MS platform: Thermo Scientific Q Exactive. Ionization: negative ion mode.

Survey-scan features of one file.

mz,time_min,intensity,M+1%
656.308,2.47,8.8e4,-
225.113,2.47,8.6e4,-
417.322,2.47,8.6e4,-
537.394,2.48,1.3e5,-
149.133,2.48,1.0e5,-
868.515,2.48,8.7e4,-
340.202,2.48,8.1e4,-
98.024,2.48,1.8e5,-
286.621,2.48,9.5e4,-
401.199,2.49,3.3e5,-
327.154,2.49,2.4e5,-
381.373,2.49,1.1e5,-
352.158,2.49,9.8e4,-
409.310,2.49,9.4e4,-
552.298,2.49,8.5e4,-
196.142,2.49,8.3e4,-
225.055,2.49,7.9e4,-
193.123,2.49,2.7e5,-
130.059,2.49,2.0e5,-
335.151,2.49,1.4e5,-
239.129,2.49,1.1e5,-
915.596,2.49,9.5e4,-
312.254,2.49,9.1e4,-
209.097,2.50,1.5e5,-
164.144,2.50,1.1e5,-
291.124,2.50,1.1e5,-
331.172,2.50,8.5e4,-
314.974,2.50,8.3e4,-
296.110,2.50,5.8e5,-
315.196,2.50,3.0e5,-
279.139,2.50,9.4e4,-
116.071,2.50,8.2e4,-
273.091,2.50,7.9e4,-
531.298,2.51,3.9e5,27
387.238,2.51,2.2e5,-
417.195,2.51,1.6e5,-
314.582,2.51,1.1e5,-
240.106,2.51,7.3e5,15
276.029,2.51,3.0e5,-
293.211,2.51,1.4e5,-
303.160,2.51,9.5e4,-
340.161,2.51,8.0e4,-
173.118,2.52,3.0e5,-
197.154,2.53,1.3e5,-
694.273,2.53,1.1e5,-
338.179,2.53,9.6e4,-
231.125,2.53,9.3e4,-
296.231,2.53,8.3e4,-
317.212,2.53,1.1e5,-
142.051,2.54,7.9e4,-
230.122,2.54,6.4e5,-
679.316,2.54,3.2e5,-
297.614,2.54,1.8e5,38
797.970,2.54,1.4e5,-
274.099,2.54,9.4e4,-
329.672,2.55,1.4e5,-
329.086,2.55,1.4e5,-
151.076,2.55,1.1e5,-
363.165,2.55,9.4e4,-
605.405,2.56,2.4e5,47
443.352,2.56,2.1e5,31
698.287,2.56,1.5e5,-
951.534,2.56,1.3e5,-
680.319,2.56,1.2e5,-
801.982,2.56,1.2e5,-
746.166,2.56,1.1e5,59
415.321,2.56,8.1e4,-
733.296,2.56,7.9e4,-
799.008,2.56,6.8e5,20
485.248,2.56,3.7e5,54
475.264,2.56,3.7e5,54
329.169,2.56,3.7e5,-
474.256,2.56,3.6e5,65
473.248,2.56,2.1e5,68
594.240,2.56,1.8e5,-
672.293,2.56,1.8e5,-
257.175,2.56,1.8e5,-
463.765,2.56,1.7e5,-
949.518,2.56,1.3e5,59
672.148,2.56,1.3e5,54
487.342,2.56,1.1e5,-
897.488,2.56,9.3e4,-
971.503,2.56,9.1e4,84
947.503,2.56,7.9e4,-
283.413,2.57,3.2e5,-
255.360,2.57,2.8e5,-
147.012,2.57,1.2e5,-
267.102,2.57,1.2e5,-
295.227,2.58,3.5e5,-
654.252,2.58,2.6e5,-
186.158,2.58,1.2e5,-
463.262,2.58,4.3e5,-
300.262,2.58,2.8e5,-
372.160,2.58,2.6e5,-
697.289,2.58,2.0e5,-
374.139,2.58,1.8e5,-
441.337,2.58,1.8e5,-
626.220,2.58,1.6e5,-
704.262,2.58,1.2e5,-
598.129,2.58,1.2e5,-
238.944,2.58,1.1e5,-
779.899,2.58,9.2e4,-
183.139,2.58,9.1e4,-
134.061,2.59,1.8e5,-
460.241,2.59,9.7e4,-
476.270,2.59,8.6e4,-
283.111,2.59,3.7e5,22
270.617,2.59,3.6e5,35
264.160,2.59,3.1e5,-
283.421,2.59,2.0e5,-
178.051,2.59,2.0e5,-
449.248,2.59,2.0e5,51
255.367,2.59,1.8e5,-
222.091,2.59,1.2e5,-
167.071,2.59,1.2e5,-
249.051,2.59,1.0e5,-
296.132,2.59,8.7e4,-
473.327,2.59,7.9e4,-
282.280,2.59,7.9e4,-
521.384,2.60,3.4e5,-
169.123,2.60,1.7e5,-
159.102,2.60,1.4e5,-
264.138,2.60,1.1e5,-
690.282,2.60,1.0e5,-
524.110,2.60,9.4e4,-
343.650,2.60,9.0e4,-
331.191,2.60,8.1e4,-
381.373,2.60,7.9e4,-
188.035,2.60,4.5e5,-
448.241,2.60,3.5e5,39
734.308,2.60,2.1e5,38
732.292,2.60,2.0e5,-
347.115,2.60,1.7e5,-
682.282,2.60,1.6e5,-
700.323,2.60,1.6e5,-
750.303,2.60,1.2e5,-
748.288,2.60,1.2e5,-
362.172,2.60,1.1e5,-
265.144,2.60,1.1e5,-
779.397,2.60,1.0e5,-
373.163,2.60,8.2e4,-
209.154,2.61,3.5e5,-
390.239,2.61,3.1e5,21
402.020,2.61,3.1e5,-
695.240,2.61,2.8e5,35
585.327,2.61,2.2e5,49
724.523,2.61,1.9e5,-
298.148,2.61,1.7e5,-
706.277,2.61,1.3e5,-
283.191,2.61,1.3e5,-
281.118,2.61,1.3e5,-
697.504,2.61,1.2e5,-
655.420,2.61,1.1e5,-
309.243,2.61,1.0e5,-
224.027,2.61,7.3e5,-
387.097,2.61,4.4e5,28
444.249,2.61,2.6e5,-
241.181,2.61,2.0e5,-
725.535,2.61,1.6e5,-
522.387,2.61,1.3e5,-
85.029,2.61,1.2e5,-
718.314,2.61,1.1e5,-
147.045,2.61,1.0e5,-
153.092,2.62,3.3e5,-
250.145,2.62,2.6e5,-
263.130,2.62,2.3e5,-
351.164,2.62,8.2e4,-
443.247,2.63,7.4e5,-
225.062,2.63,6.0e5,-
699.520,2.63,2.1e5,56
445.368,2.63,1.6e5,-
140.919,2.63,1.0e5,-
651.520,2.63,9.9e4,-
175.097,2.63,5.0e5,-
365.117,2.63,4.5e5,19
723.520,2.63,2.9e5,-
150.009,2.63,2.4e5,-
676.523,2.63,1.1e5,-
335.222,2.63,1.0e5,-
637.173,2.63,9.2e4,-
92.050,2.63,7.9e4,-
227.165,2.64,1.8e5,-
239.180,2.64,9.2e4,-
118.030,2.64,8.1e4,-
159.029,2.64,4.9e5,-
311.201,2.64,4.4e5,23
726.537,2.64,1.0e5,-
445.244,2.64,9.5e4,-
307.007,2.64,8.8e4,-
283.079,2.65,5.0e5,17
265.180,2.65,3.2e5,-
327.174,2.65,3.1e5,-
164.035,2.65,2.2e5,-
311.222,2.65,2.2e5,-
675.520,2.65,2.1e5,-
404.194,2.65,1.5e5,-
432.994,2.65,9.0e4,-
346.189,2.65,8.9e4,-
627.520,2.65,8.5e4,-
161.009,2.65,2.6e5,-
141.092,2.65,2.4e5,-
219.175,2.65,1.9e5,-
195.024,2.65,1.4e5,-
93.001,2.65,1.1e5,-
142.917,2.65,1.1e5,-
333.149,2.65,1.1e5,-
172.957,2.65,1.1e5,-
323.144,2.65,9.4e4,-
298.046,2.66,2.6e5,-
330.157,2.66,2.5e5,-
361.179,2.66,2.3e5,-
299.043,2.66,2.0e5,-
229.144,2.66,1.5e5,-
152.035,2.66,1.2e5,-
194.057,2.66,1.1e5,-
166.050,2.66,9.0e4,-
163.076,2.66,5.9e5,-
100.004,2.66,2.7e5,-
241.039,2.66,1.8e5,-
327.139,2.66,1.2e5,-
146.024,2.66,1.1e5,-
360.980,2.66,1.1e5,-
127.040,2.66,9.1e4,-
300.987,2.67,7.5e5,10
357.149,2.67,6.1e5,-
270.928,2.67,3.4e5,-
83.014,2.67,2.0e5,-
112.985,2.67,1.5e5,-
473.042,2.67,1.5e5,-
433.065,2.67,1.4e5,-
445.085,2.67,1.3e5,-
521.082,2.67,1.3e5,-
92.021,2.67,1.1e5,-
375.042,2.67,8.4e4,-
200.075,2.68,6.9e5,12
434.006,2.68,6.5e5,17
373.045,2.68,4.5e5,-
268.930,2.68,3.6e5,-
389.175,2.68,3.6e5,-
486.227,2.68,2.2e5,-
227.128,2.68,1.3e5,-
367.171,2.68,1.1e5,-
394.331,2.68,9.0e4,-
401.022,2.68,8.0e4,-
221.154,2.68,5.6e5,20
403.191,2.68,4.6e5,-
194.905,2.68,4.0e5,-
447.063,2.68,3.5e5,39
345.185,2.68,3.2e5,-
213.149,2.68,2.3e5,-
745.283,2.68,1.4e5,-
362.184,2.68,1.4e5,-
238.095,2.68,1.3e5,-
653.168,2.68,1.3e5,-
341.154,2.68,1.1e5,-
396.009,2.68,1.1e5,-
213.113,2.68,1.1e5,-
456.167,2.68,1.1e5,-
209.097,2.68,1.1e5,-
87.008,2.68,1.0e5,-
225.007,2.68,1.0e5,-
95.980,2.68,9.7e4,-
299.026,2.69,3.7e5,-
140.986,2.69,3.3e5,-
74.990,2.69,2.7e5,-
367.212,2.69,1.7e5,-
433.225,2.69,1.6e5,-
406.210,2.69,1.6e5,-
97.948,2.69,1.3e5,-
158.959,2.69,1.2e5,-
401.309,2.69,1.1e5,-
167.020,2.69,9.9e4,-
200.002,2.69,9.3e4,-
120.016,2.69,8.7e4,-
211.134,2.69,4.5e5,-
369.051,2.69,3.9e5,-
149.060,2.69,2.2e5,-
487.400,2.69,2.0e5,-
358.152,2.69,1.8e5,-
389.076,2.69,1.5e5,-
185.081,2.69,1.4e5,-
339.139,2.69,1.3e5,-
349.167,2.69,1.2e5,-
404.300,2.70,4.5e5,35
269.118,2.70,3.7e5,-
515.431,2.70,3.7e5,47
133.991,2.70,3.7e5,-
136.991,2.70,3.0e5,-
389.091,2.70,2.7e5,-
246.007,2.70,2.2e5,-
215.014,2.70,2.1e5,-
71.013,2.70,1.8e5,-
185.027,2.70,1.8e5,-
112.980,2.70,1.6e5,-
374.045,2.70,1.4e5,-
151.040,2.70,1.4e5,-
301.165,2.70,6.6e5,-
371.065,2.70,6.0e5,38
359.165,2.70,5.7e5,-
467.241,2.70,2.4e5,-
122.975,2.70,2.3e5,-
359.047,2.70,1.8e5,-
130.087,2.70,1.8e5,-
454.171,2.70,1.8e5,-
460.334,2.70,1.7e5,-
199.007,2.70,1.6e5,-
243.196,2.70,1.6e5,-
352.213,2.70,1.5e5,-
345.149,2.71,3.5e5,-
207.012,2.71,3.4e5,-
457.226,2.71,2.8e5,-
119.050,2.71,2.4e5,-
343.133,2.71,2.3e5,-
258.991,2.71,2.1e5,-
336.660,2.71,2.1e5,-
341.118,2.71,1.9e5,-
223.076,2.71,1.7e5,-
462.294,2.71,1.3e5,-
314.975,2.71,8.6e4,-
82.954,2.71,7.1e5,-
405.207,2.71,6.0e5,-
135.971,2.71,3.7e5,-
135.012,2.71,3.7e5,-
135.045,2.71,2.8e5,-
233.012,2.71,2.8e5,-
632.284,2.71,2.1e5,-
420.248,2.71,1.8e5,-
213.963,2.71,1.8e5,-
96.960,2.72,7.5e5,-
459.332,2.72,7.3e5,-
496.272,2.72,7.1e5,-
237.092,2.72,6.6e5,-
260.082,2.72,4.5e5,-
73.029,2.72,4.4e5,-
501.416,2.72,3.6e5,-
180.033,2.72,2.9e5,-
531.298,2.72,2.6e5,-
102.027,2.72,2.6e5,-
612.315,2.72,2.6e5,-
199.133,2.72,2.5e5,-
84.951,2.72,2.5e5,-
623.415,2.72,2.4e5,-
99.925,2.72,2.1e5,-
499.363,2.72,2.1e5,-
479.372,2.72,2.1e5,-
554.287,2.72,2.0e5,-
400.305,2.72,6.6e5,-
621.399,2.72,5.1e5,-
640.904,2.72,4.4e5,-
510.253,2.72,4.3e5,-
250.993,2.72,3.9e5,-
333.090,2.72,3.6e5,-
462.758,2.72,3.4e5,-
309.101,2.72,2.7e5,-
180.038,2.72,2.7e5,-
229.043,2.72,2.6e5,-
749.524,2.72,2.5e5,-
429.337,2.72,2.4e5,-
412.197,2.72,2.4e5,-
270.007,2.72,1.3e5,-
375.160,2.72,1.0e5,-
431.338,2.73,4.3e5,-
79.957,2.73,3.8e5,-
867.510,2.73,3.6e5,-
240.064,2.73,2.9e5,-
144.111,2.73,2.5e5,-
349.086,2.73,2.2e5,-
397.185,2.73,6.4e5,-
437.239,2.73,6.4e5,-
610.300,2.73,6.3e5,-
172.991,2.73,5.3e5,-
312.171,2.73,4.1e5,-
722.597,2.73,3.6e5,-
243.992,2.73,3.2e5,-
537.342,2.74,5.2e5,-
250.019,2.74,3.1e5,-
513.378,2.74,2.6e5,-
716.611,2.74,7.0e5,-
473.383,2.74,5.3e5,-
775.541,2.74,3.5e5,-
343.149,2.74,3.3e5,-
312.299,2.74,1.6e5,-
270.116,2.74,1.4e5,-
609.288,2.75,5.3e5,-
841.500,2.75,5.3e5,-
107.050,2.75,5.3e5,-
585.287,2.75,4.1e5,-
436.172,2.75,3.6e5,-
187.087,2.75,3.5e5,-
305.023,2.75,3.4e5,-
367.357,2.75,2.7e5,-
206.012,2.75,1.8e5,-
264.008,2.75,1.7e5,-
117.019,2.75,6.1e5,-
481.255,2.75,5.4e5,-
601.410,2.75,3.7e5,-
200.038,2.75,1.9e5,-
669.163,2.75,1.8e5,-
123.045,2.75,1.6e5,-
130.944,2.76,7.3e5,-
